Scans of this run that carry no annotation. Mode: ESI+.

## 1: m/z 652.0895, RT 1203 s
m/z,rel_int
115.0737,44.29
125.0572,4.15
143.0681,100.00
171.0625,23.57
184.0708,9.34
547.0450,6.25

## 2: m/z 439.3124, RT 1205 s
m/z,rel_int
225.0033,8.05
233.1183,7.33
251.2089,7.15
265.1310,6.88
295.2549,13.01
307.2497,7.79
309.3384,6.18
322.7027,7.06
324.8969,22.48
326.9469,20.84
341.2359,8.10
365.2239,7.16
378.1324,7.77
379.3444,20.90
381.2462,7.05
382.3647,7.68
383.2201,11.73
393.3195,22.13
394.4205,6.51
395.2923,9.42
421.3399,100.00
422.3489,70.96

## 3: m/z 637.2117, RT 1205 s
m/z,rel_int
113.0581,37.78
131.8696,4.71
149.0566,7.52
169.0494,5.28
184.0703,48.71
214.0172,4.73
218.9118,4.67
339.3000,5.84
381.1423,6.22
393.0819,10.94
427.2790,8.46
463.2961,23.80
491.3252,24.12
525.1730,43.77
581.2335,100.00

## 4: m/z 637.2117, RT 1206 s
m/z,rel_int
427.3180,4.06
463.4378,7.13
477.2981,4.61
491.4446,9.92
576.2368,3.59
577.3524,5.11
581.2458,100.00
582.2919,4.06
602.0121,5.32
618.8593,4.46
619.4594,11.61
620.1488,15.33
628.5591,4.60

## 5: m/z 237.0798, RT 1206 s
m/z,rel_int
116.9664,78.03
134.9767,10.58
195.0332,100.00
237.0829,4.89

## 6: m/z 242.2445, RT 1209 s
m/z,rel_int
135.0927,8.90
136.0479,4.15
138.8544,5.97
154.0872,8.08
160.1159,13.96
165.1254,9.76
171.8667,4.45
182.1432,47.02
183.1950,20.32
184.2157,28.22
186.2381,5.98
199.9762,18.52
201.2119,4.58
206.2510,3.67
207.2603,7.78
211.1823,15.42
224.0081,100.00
225.1219,45.00
235.1490,4.90

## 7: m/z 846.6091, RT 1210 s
m/z,rel_int
202.0517,5.32
524.5421,6.16
562.4049,9.11
564.4166,8.17
582.4143,5.39
605.7576,5.87
618.4154,5.44
639.7284,6.62
660.7269,5.70
661.7950,100.00
679.8768,4.16
704.3186,5.87
748.6987,6.92
759.3668,7.92
761.6549,6.75
774.6469,8.06
786.5319,11.47
787.9269,7.31
803.6078,6.48
811.5790,7.17
828.5978,11.01
837.9349,9.52

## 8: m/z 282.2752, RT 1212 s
m/z,rel_int
109.1199,3.25
121.1485,8.04
135.0638,4.19
211.2681,9.80
247.2549,12.87
255.0695,3.49
264.2318,100.00
265.1648,51.90

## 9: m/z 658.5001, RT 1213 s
m/z,rel_int
90.0618,10.77
95.0842,4.92
97.0998,7.03
109.0994,3.92
111.1152,5.84
117.0894,11.18
131.0684,3.68
133.0840,100.00
134.0872,22.19
177.1093,24.16
178.1128,7.34
587.2709,4.58

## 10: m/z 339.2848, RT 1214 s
m/z,rel_int
93.0686,3.60
95.0843,12.94
97.0635,2.12
97.0999,10.26
107.0841,3.75
109.0997,9.52
111.0790,2.41
111.1153,5.24
121.0994,12.44
123.1151,4.21
125.0943,2.33
135.1149,12.22
137.1306,1.77
139.1098,2.46
149.1302,7.03
151.1460,1.71
153.1252,2.48
163.1458,3.00
177.1611,1.81
247.2382,4.61
265.2487,5.45
339.2844,100.00

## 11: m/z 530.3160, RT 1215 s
m/z,rel_int
91.0531,11.10
93.0687,14.67
95.0844,17.40
97.1000,3.56
105.0685,9.54
107.0841,12.76
109.0998,10.27
119.0840,13.23
121.0995,16.50
123.1153,3.56
131.0838,5.96
133.0992,9.91
135.1149,8.37
145.0992,3.92
147.1149,5.87
201.1091,15.73
202.1125,7.40
203.1765,4.12
283.2589,9.68
284.2625,13.94
358.3052,6.27
389.2995,100.00

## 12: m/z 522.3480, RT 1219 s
m/z,rel_int
104.1056,46.88
184.0705,100.00
504.3369,8.03
522.3472,15.89

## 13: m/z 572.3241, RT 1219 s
m/z,rel_int
146.9796,100.00
184.0704,4.05
367.2791,30.25
389.2608,9.18
445.2650,3.89
467.2464,20.19
504.3371,4.35
513.2504,26.27
572.3226,9.03

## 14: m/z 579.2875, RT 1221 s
m/z,rel_int
117.0083,14.58
147.0186,13.44
147.1145,42.68
151.0133,7.10
163.0126,15.25
223.0472,6.22
279.0141,15.83
279.1098,8.92
297.0235,10.02
309.0247,15.47
327.0343,17.74
331.1259,7.87
372.9945,7.08
377.0849,8.62
387.1871,8.18
391.0050,82.57
409.1078,10.68
433.1481,11.46
441.3482,100.00
465.1752,5.94
467.0340,6.70
523.0958,14.28

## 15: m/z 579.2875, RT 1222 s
m/z,rel_int
335.1617,3.09
390.9850,18.25
409.1816,6.72
441.3638,35.79
465.1841,100.00
467.1006,10.21
519.3291,7.58
521.3781,21.06
523.2075,33.62
524.2335,6.99
538.1592,4.91
549.2346,11.46
560.7277,3.64
561.4217,13.27
562.3445,3.57
571.0530,4.10

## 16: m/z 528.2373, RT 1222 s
m/z,rel_int
95.0479,10.56
97.0999,79.47
104.1055,3.21
107.0476,4.04
111.1153,83.07
123.1151,3.35
125.1306,49.42
133.0838,6.02
139.1461,18.28
153.1616,3.84
193.1916,6.18
195.2077,46.22
201.1089,96.54
283.1332,3.64
283.2589,100.00
353.2092,6.93
528.2336,11.42

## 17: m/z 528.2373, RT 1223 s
m/z,rel_int
125.0722,4.45
195.1589,45.83
201.0808,9.36
283.2144,26.61
297.0937,4.67
353.1901,100.00
510.4147,18.91
511.2690,67.58

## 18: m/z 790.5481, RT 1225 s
m/z,rel_int
184.0430,3.12
273.2199,3.59
562.2727,3.35
591.4713,9.98
605.5548,100.00
705.2705,3.56
731.7585,5.83
761.5471,3.44
772.3728,4.86
773.6638,15.30

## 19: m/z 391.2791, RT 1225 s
m/z,rel_int
71.0140,6.08
113.0575,21.00
148.9656,62.26
167.0150,21.46
260.9902,22.81
279.0974,100.00
331.0718,3.63
373.2002,12.85
391.2833,14.44

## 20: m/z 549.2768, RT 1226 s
m/z,rel_int
96.0439,3.71
120.9637,5.57
184.0704,32.98
185.0731,8.06
207.9948,31.13
208.9960,4.43
221.7626,3.75
272.8803,4.95
303.8717,3.78
342.3039,29.74
401.3506,3.83
443.2505,5.24
444.2507,25.88
461.2582,17.59
462.2609,100.00
490.2898,4.55
544.4149,4.37
549.2820,26.61

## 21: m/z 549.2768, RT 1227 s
m/z,rel_int
184.0749,7.20
208.0451,10.83
321.0331,4.90
364.7330,10.14
423.3278,7.82
435.2648,13.24
443.2911,23.27
444.2894,54.54
461.4613,26.51
462.3945,32.13
486.4175,5.23
489.5463,9.95
491.1390,24.82
493.2855,28.15
504.4265,5.14
513.7431,15.54
514.4344,100.00
530.3236,28.05
531.4062,75.00
532.4634,35.96
540.4418,17.09
541.1053,9.43

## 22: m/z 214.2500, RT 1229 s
m/z,rel_int
69.0520,3.59
113.1163,4.61
114.0616,24.48
138.9723,5.58
140.9767,11.88
142.0314,6.31
150.1621,7.42
153.1772,4.95
154.1800,14.09
155.1184,5.07
156.1447,11.89
157.1374,17.24
157.9833,100.00
164.0980,10.00
170.0882,4.50
172.1363,5.13
178.2200,5.11
178.9477,7.72
186.2262,8.82
196.1888,63.67
197.1832,44.21

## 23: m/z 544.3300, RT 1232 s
m/z,rel_int
104.1056,50.63
146.9795,12.50
339.2841,7.24
485.2565,100.00
488.1583,3.88
544.3283,8.35

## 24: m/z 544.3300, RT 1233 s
m/z,rel_int
485.2638,100.00
486.3787,7.70
487.2054,3.25
488.1607,13.84
489.2267,21.41
526.3601,9.85
527.1855,7.31
536.5234,3.09

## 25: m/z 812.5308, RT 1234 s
m/z,rel_int
207.9484,93.95
362.8540,4.56
424.4497,4.16
454.4552,4.65
532.5513,4.55
548.6422,3.40
605.5886,82.47
606.2847,3.41
615.8856,5.46
624.3708,4.50
627.5996,68.16
640.1318,4.97
645.7226,6.84
714.6460,84.67
725.5913,100.00
727.3636,14.61
752.2638,11.19
753.2119,7.33
754.6462,3.63
776.2922,6.99
794.5447,12.32
795.6686,15.43

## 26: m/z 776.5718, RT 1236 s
m/z,rel_int
184.0571,15.53
340.1426,8.38
392.4456,10.25
429.0324,8.15
470.1991,5.57
515.5257,6.68
517.3711,6.50
574.6265,6.17
591.5724,100.00
604.5473,6.92
649.3792,5.96
664.6652,6.71
677.2959,7.30
688.4592,5.93
691.2698,8.44
694.5737,6.13
699.4017,5.69
728.4727,6.12
738.2169,6.56
746.1489,5.18
758.6497,24.23
759.5848,13.87

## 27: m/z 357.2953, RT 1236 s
m/z,rel_int
91.0530,8.07
95.0844,4.16
105.0322,6.77
115.0373,47.05
117.0682,8.01
227.9217,42.46
237.9166,11.23
266.2804,6.08
267.9638,25.56
276.8120,7.53
279.9524,3.24
286.8092,3.49
287.0034,8.40
298.8431,3.17
316.8532,100.00
317.8565,3.05
326.8483,20.87

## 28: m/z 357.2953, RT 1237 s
m/z,rel_int
115.0207,32.45
133.0058,21.53
227.2198,18.88
245.1274,100.00
283.1897,5.98
301.0768,6.90
315.1802,3.26
325.2327,4.68
339.2837,38.62
340.1904,15.95
348.8937,3.28

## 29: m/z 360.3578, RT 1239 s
m/z,rel_int
119.0839,84.13
240.2649,32.91
360.3574,100.00

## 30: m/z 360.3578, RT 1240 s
m/z,rel_int
119.0414,39.75
240.2262,100.00

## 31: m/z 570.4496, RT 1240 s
m/z,rel_int
97.0999,3.89
117.0894,7.60
131.0686,3.08
133.0841,100.00
177.1095,29.37
271.2591,3.95
371.2226,4.75
465.2278,14.71
483.2386,23.72

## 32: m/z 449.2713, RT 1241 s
m/z,rel_int
91.0531,23.06
115.0523,3.20
117.0085,22.24
117.0683,100.00
147.0184,12.09
149.0341,4.06
165.0287,6.92
179.0433,3.03
193.0984,16.28
213.0030,3.31
243.0148,16.26
255.1342,53.86
273.1760,4.38
275.0191,4.68
409.7815,3.23
417.1534,3.88

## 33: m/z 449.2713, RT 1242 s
m/z,rel_int
117.0440,9.53
192.9739,11.02
212.9681,3.58
239.2905,3.96
242.8988,62.55
255.0803,100.00
273.1120,9.33
361.0833,4.15
365.1763,6.45
389.3119,8.39
391.0469,3.25
393.1113,60.35
417.1084,10.81
430.7143,4.08
431.4549,35.35
432.3551,3.92

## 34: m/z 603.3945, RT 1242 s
m/z,rel_int
95.0842,100.00
97.0998,41.97
104.1062,15.87
109.0995,80.22
111.1156,30.71
121.0999,43.47
123.1152,42.26
125.1299,13.53
135.1148,50.65
137.1303,27.45
149.1305,23.52
151.1457,15.13
184.0700,16.24
263.2342,15.37
265.2495,51.29
267.9359,19.39
369.2241,14.18
378.2008,13.35
386.1612,53.75
507.0364,29.85
508.0363,47.57
577.4659,15.96

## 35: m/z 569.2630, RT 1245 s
m/z,rel_int
283.2770,8.63
325.1721,3.41
400.4918,3.08
447.4491,9.59
465.3195,14.32
483.3269,15.65
484.1476,7.78
485.2824,3.33
496.4166,3.29
508.6807,5.98
509.3943,19.27
511.0681,20.20
523.1412,5.18
524.1537,4.05
537.5422,4.05
542.3365,3.44
551.4971,100.00
552.4891,62.89
553.1505,4.23
560.8778,10.11

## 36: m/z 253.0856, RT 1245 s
m/z,rel_int
95.0842,18.03
108.9250,46.23
109.0995,15.62
116.9663,33.49
121.0993,4.02
123.1152,9.60
126.9354,5.07
132.9611,11.36
138.9903,6.50
140.9893,4.48
150.9534,10.74
168.9815,48.76
192.9987,5.98
195.0328,13.73
211.0249,4.19
211.1447,4.04
211.9091,5.01
229.9201,100.00
235.1429,4.19
235.1608,4.23
235.2005,6.11
239.9156,22.07

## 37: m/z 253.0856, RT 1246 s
m/z,rel_int
59.0523,12.25
109.1296,6.68
137.1124,4.13
155.1759,3.27
165.1070,3.63
169.0245,6.95
175.0274,8.65
183.0603,5.44
193.0448,41.36
195.0604,52.83
197.1974,3.40
207.1510,9.17
210.1670,3.37
211.0282,60.74
211.8852,3.05
217.1729,11.46
225.2106,3.82
235.1380,100.00

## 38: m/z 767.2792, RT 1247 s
m/z,rel_int
399.0722,51.22
415.1028,22.41
417.0826,5.89
433.1132,100.00
767.2780,83.64

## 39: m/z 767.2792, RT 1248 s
m/z,rel_int
399.1546,14.15
415.0638,56.01
767.2878,100.00

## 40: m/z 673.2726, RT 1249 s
m/z,rel_int
198.9889,7.17
331.0813,17.53
387.1430,20.36
505.0865,23.07
561.1482,100.00
617.2099,69.09
673.2724,13.33

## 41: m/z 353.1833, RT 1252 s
m/z,rel_int
147.1041,8.54
159.1024,61.52
205.0735,7.20
209.1196,7.79
211.1059,34.74
215.1265,64.65
221.1838,5.12
223.0722,20.40
233.2060,9.83
261.2214,11.99
265.2017,5.87
279.1043,4.14
281.2047,37.82
283.1021,10.77
293.1285,21.56
297.2007,81.30
307.3138,4.02
311.6732,4.84
317.3115,8.83
323.2079,5.61
335.2542,100.00
336.2481,15.33

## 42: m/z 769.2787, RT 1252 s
m/z,rel_int
361.0396,4.08
399.0724,6.93
400.0754,8.95
401.0706,100.00
417.1020,13.32
419.0806,11.86
433.1127,4.33
434.1162,5.43
435.1113,55.62
769.2773,10.96

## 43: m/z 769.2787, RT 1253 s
m/z,rel_int
401.0131,30.19
415.0896,6.15
416.2330,9.13
417.0764,100.00
435.0976,4.18
563.1872,4.13
709.4669,4.99
710.6124,6.80
751.5745,3.37

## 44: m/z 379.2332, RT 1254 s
m/z,rel_int
107.0821,4.75
109.0998,16.22
111.9027,4.80
123.1149,9.22
135.1160,6.03
160.8994,5.10
232.0721,64.36
250.0824,100.00
281.1854,9.27
361.2131,7.26
361.2505,8.33
361.3067,15.32
379.2324,36.72

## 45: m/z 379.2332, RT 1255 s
m/z,rel_int
250.0133,22.44
337.1462,3.73
361.2673,27.71
362.1438,100.00

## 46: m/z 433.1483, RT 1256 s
m/z,rel_int
215.0956,11.35
223.0341,8.53
245.0274,13.90
271.2144,5.00
279.0891,29.93
320.9786,54.10
322.9106,17.54
335.1748,45.43
377.0789,100.00
433.1463,67.14

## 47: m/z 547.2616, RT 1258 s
m/z,rel_int
208.1260,4.85
305.1573,7.75
371.3377,4.41
427.1914,7.96
459.3618,4.29
483.3090,5.97
484.3098,4.73
487.3178,12.41
488.4713,8.40
489.3477,13.44
490.2540,52.59
491.2661,68.85
502.4102,4.27
503.3008,4.27
504.3055,8.12
505.0228,3.90
506.1037,8.72
511.3134,3.94
529.2426,100.00
530.3760,95.12
531.2052,4.54
538.1224,4.68

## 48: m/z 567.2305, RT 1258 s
m/z,rel_int
104.1052,6.97
124.0707,5.40
163.1754,4.79
184.0705,100.00
185.0738,9.52
199.7606,5.05
219.7448,5.31
239.1237,5.21
266.7542,6.23
268.1613,5.15
307.9729,7.14
310.2980,5.45
348.1870,8.79
395.7609,6.09
429.3102,11.60
509.2648,11.55
561.7365,6.90

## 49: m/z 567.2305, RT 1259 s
m/z,rel_int
184.0237,24.44
339.2504,9.63
408.1619,10.05
409.1077,8.70
429.4321,20.49
435.6703,9.45
481.4416,8.85
482.4796,27.94
492.3387,9.01
506.2765,43.46
507.3032,40.86
509.3372,69.32
511.4513,9.41
513.3566,13.60
522.3218,17.33
523.6210,10.63
524.2418,8.84
531.4216,10.28
538.8754,11.28
548.4446,27.73
549.3019,100.00
550.1677,39.45

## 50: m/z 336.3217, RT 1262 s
m/z,rel_int
170.1110,3.52
184.1657,3.59
224.1744,4.84
226.2557,3.45
235.2478,3.75
240.2636,6.29
244.1037,8.31
272.2959,6.55
280.1235,13.83
301.2410,39.48
318.3286,4.83
319.2480,100.00

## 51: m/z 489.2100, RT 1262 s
m/z,rel_int
117.0084,5.02
147.0185,15.50
165.0286,4.49
321.0242,61.52
377.0862,100.00
433.1479,19.78
489.2091,30.10

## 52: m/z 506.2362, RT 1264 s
m/z,rel_int
250.2336,4.69
365.2419,22.75
433.0832,6.99
488.2842,12.33
489.2230,100.00

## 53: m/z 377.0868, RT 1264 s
m/z,rel_int
117.0085,5.31
147.0186,46.92
165.0288,15.30
175.0129,8.79
223.0486,9.79
241.0590,9.41
321.0243,100.00
377.0865,91.16

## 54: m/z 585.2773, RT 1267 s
m/z,rel_int
97.0747,100.00
117.0891,3.80
133.0837,9.26
155.0144,3.64
187.1493,3.86
283.2579,4.62
349.2924,3.71
383.1954,3.90
481.5152,3.76
506.4966,3.87

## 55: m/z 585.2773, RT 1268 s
m/z,rel_int
371.3005,7.32
397.4453,3.45
421.2672,3.31
453.2738,4.91
497.5024,4.24
499.1307,4.94
500.3593,6.27
511.3980,3.38
521.4161,3.98
525.3685,9.17
527.6307,3.43
529.1685,3.53
541.4164,5.73
543.0898,3.42
549.3169,5.30
550.3807,4.79
558.3226,4.66
566.3246,8.11
567.4650,100.00
568.5486,44.14
576.2886,3.74
577.0759,11.93

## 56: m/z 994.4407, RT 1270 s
m/z,rel_int
409.8217,20.51
451.4506,16.88
524.2123,20.73
572.3757,23.23
642.2919,35.89
835.9895,21.24
854.6964,25.07
861.6467,15.60
865.3196,21.39
896.7904,20.29
907.6685,21.68
909.2871,29.20
910.6489,16.02
936.0688,19.85
950.3960,53.27
951.5885,26.59
952.7440,19.21
956.4523,54.10
971.5713,23.79
972.7435,17.72
976.6433,100.00
979.7330,26.03

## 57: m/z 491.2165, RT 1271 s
m/z,rel_int
378.2256,13.61
379.0844,23.90
434.2459,29.49
435.1611,100.00

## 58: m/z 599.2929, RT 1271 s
m/z,rel_int
90.0864,4.74
98.8679,4.23
107.0480,23.80
111.0904,10.66
133.0842,10.31
152.0088,4.21
163.1093,77.83
219.1711,100.00
220.9768,4.16
257.1325,5.07
292.7885,4.10
292.9896,4.04
307.2859,4.82
321.0099,7.28
337.7166,4.36
444.4044,4.61
470.2231,15.30
472.1263,5.26
499.1146,4.86
571.0568,4.63
573.8420,4.44

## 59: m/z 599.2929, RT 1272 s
m/z,rel_int
251.1637,5.41
364.1702,4.74
371.2373,3.46
383.4405,3.44
413.2857,6.30
424.1414,3.82
439.3943,5.99
470.1911,100.00
485.3711,6.81
513.4333,5.28
514.2386,9.04
523.3205,6.23
524.9631,3.61
526.2991,52.98
537.2739,5.50
539.2256,7.64
563.4431,3.75
572.2820,3.45
581.3558,37.84
582.4166,15.30
585.5483,5.99
590.5272,4.33

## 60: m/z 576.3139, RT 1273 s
m/z,rel_int
183.9647,3.27
365.2477,3.25
401.1078,3.01
411.1786,6.63
427.3738,4.14
429.2543,4.46
433.1367,100.00
489.1374,8.75
516.5110,3.22
531.3353,70.61
557.7908,5.35
558.5529,15.61
559.4536,41.75
567.0635,4.80

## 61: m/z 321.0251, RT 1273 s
m/z,rel_int
119.0242,3.51
129.0085,3.33
135.0189,3.27
143.0838,3.23
147.0188,100.00
165.0290,32.13
175.0131,24.02
223.0488,6.88
241.0592,10.39
254.9784,3.84
321.0246,42.41

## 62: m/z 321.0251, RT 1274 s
m/z,rel_int
147.0110,100.00
165.0614,5.49
174.9510,11.05
223.0644,34.62
239.0472,6.21
241.0356,54.59
255.0199,18.25
303.2711,4.83
321.0283,38.94

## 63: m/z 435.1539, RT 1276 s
m/z,rel_int
211.0056,4.06
228.9960,11.27
247.0175,3.51
279.1252,3.66
280.1557,4.39
281.0935,9.17
320.8853,14.82
322.1844,9.33
322.9665,49.56
324.9961,13.02
335.2486,6.26
337.1796,21.91
378.0941,23.24
379.0823,100.00
417.3592,5.91

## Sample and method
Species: Homo sapiens
MS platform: LTQ Orbitrap Velos
Study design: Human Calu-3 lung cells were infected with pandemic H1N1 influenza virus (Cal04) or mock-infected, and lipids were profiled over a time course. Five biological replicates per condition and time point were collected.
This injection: method: lipidomics LC-MS/MS, positive mode, C18 column, LTQ Orbitrap Velos; material: cultured lung cells, lipid extract; strain: Calu-3; time: 48 h; extract: MPLEx chloroform/methanol, organic phase (lipids); treatment: pandemic H1N1 influenza virus (Cal04)
Project: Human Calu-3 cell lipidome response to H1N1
